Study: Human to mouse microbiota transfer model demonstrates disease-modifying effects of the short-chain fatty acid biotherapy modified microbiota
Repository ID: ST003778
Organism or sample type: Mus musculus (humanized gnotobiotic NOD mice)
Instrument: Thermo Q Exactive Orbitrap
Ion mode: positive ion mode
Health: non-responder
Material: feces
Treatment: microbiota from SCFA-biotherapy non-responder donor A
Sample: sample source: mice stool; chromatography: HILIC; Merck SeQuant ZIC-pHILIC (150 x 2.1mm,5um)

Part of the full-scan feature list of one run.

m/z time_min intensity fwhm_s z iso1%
215.0750 13.80 1.1e6 26 - -
260.1720 13.83 1.7e6 13 - -
398.2001 13.83 1.0e6 21 - -
350.1718 13.83 9.5e5 25 - -
227.1396 13.84 1.6e6 13 - -
304.1386 13.86 1.6e6 14 - -
274.1279 13.86 1.6e6 17 - -
375.1770 13.86 1.3e6 38 - -
388.1606 13.86 1.3e6 18 - -
173.0926 13.86 1.3e6 15 - -
351.2284 13.87 2.2e6 26 - -
283.1646 13.87 2.0e6 31 - -
355.1627 13.87 1.4e6 11 - -
300.1073 13.87 1.3e6 49 - -
224.0924 13.90 3.2e6 40 - -
132.1022 13.90 2.2e6 14 - -
191.1033 13.90 1.3e6 17 - -
257.1249 13.90 1.3e6 16 - -
476.2356 13.90 1.0e6 46 - -
148.0972 13.92 5.0e6 16 - -
244.1295 13.92 2.4e6 26 - -
178.1078 13.92 1.7e6 15 - -
308.1974 13.92 9.5e5 21 - -
313.1763 13.93 3.4e6 17 1 20
230.1138 13.93 2.3e6 17 - -
418.2038 13.93 1.5e6 29 - -
316.1508 13.95 2.7e6 17 - -
274.1881 13.95 2.2e6 19 - -
407.1977 13.95 1.3e6 7 - -
220.1298 13.95 1.3e6 13 - -
322.1766 13.97 3.7e6 17 - -
322.1390 13.97 2.4e6 13 - -
294.1059 13.97 2.2e6 17 - -
277.1039 13.97 1.2e6 56 - -
283.1278 13.98 1.6e6 14 - -
340.1514 13.98 1.0e6 35 - -
229.0822 13.98 9.8e5 21 - -
369.1650 13.98 9.5e5 20 - -
314.1239 14.00 2.4e6 18 - -
162.1129 14.00 1.7e6 14 - -
260.0768 14.00 1.0e6 26 - -
232.1184 14.01 3.2e6 20 - -
232.0823 14.01 2.0e6 75 - -
205.0692 14.01 1.4e6 21 - -
387.1889 14.03 2.4e6 32 - -
286.1491 14.03 2.2e6 12 - -
270.1340 14.03 1.2e6 25 - -
218.1029 14.04 3.4e6 23 - -
208.6113 14.04 3.4e6 17 - -
300.1921 14.04 1.3e6 22 - -
246.1090 14.06 3.2e6 22 - -
261.1448 14.06 1.2e6 27 - -
246.1817 14.07 2.0e6 17 - -
338.1838 14.07 1.3e6 21 - -
416.2149 14.09 4.2e6 18 - -
178.0716 14.09 2.1e6 18 - -
382.1710 14.09 1.8e6 20 - -
234.1342 14.09 1.3e6 42 - -
460.2051 14.09 1.2e6 17 - -
367.1489 14.09 1.1e6 20 - -
399.1873 14.09 1.1e6 18 - -
406.1464 14.09 1.1e6 17 - -
319.1629 14.09 1.1e6 17 - -
292.1662 14.09 1.0e6 9 - -
368.1558 14.10 1.7e6 23 - -
271.1420 14.10 1.3e6 13 - -
250.0929 14.10 1.3e6 37 - -
382.1976 14.10 1.3e6 28 - -
310.1767 14.10 1.2e6 23 - -
278.0641 14.12 3.0e6 29 - -
209.0927 14.12 2.7e6 14 - -
326.1711 14.12 1.3e6 15 - -
347.1811 14.13 1.5e6 19 - -
245.0755 14.13 1.0e6 17 - -
369.1879 14.15 1.1e6 26 - -
420.1610 14.15 1.0e6 31 - -
130.0978 14.16 3.3e6 64 - -
294.1669 14.16 2.7e6 14 - -
276.1929 14.16 2.6e6 16 - -
189.0876 14.16 1.7e6 22 - -
188.0923 14.16 1.5e6 17 - -
233.0639 14.16 1.4e6 21 - -
210.0977 14.16 1.1e6 17 - -
231.1240 14.16 9.6e5 36 - -
225.1167 14.16 9.6e5 20 - -
313.1379 14.18 1.7e6 21 1 32
353.1711 14.18 1.5e6 16 - -
327.1549 14.20 1.7e6 49 - -
263.1242 14.21 3.4e6 21 - -
240.1084 14.21 1.6e6 33 - -
338.1452 14.21 1.5e6 32 - -
344.1560 14.21 1.3e6 28 - -
223.0932 14.21 1.2e6 18 - -
278.0878 14.21 1.1e6 30 - -
297.1084 14.23 2.0e6 24 - -
321.1295 14.23 2.0e6 18 - -
409.1820 14.23 1.5e6 35 - -
471.2107 14.23 1.2e6 25 - -
341.1702 14.24 1.9e6 35 - -
241.1188 14.24 1.5e6 17 - -
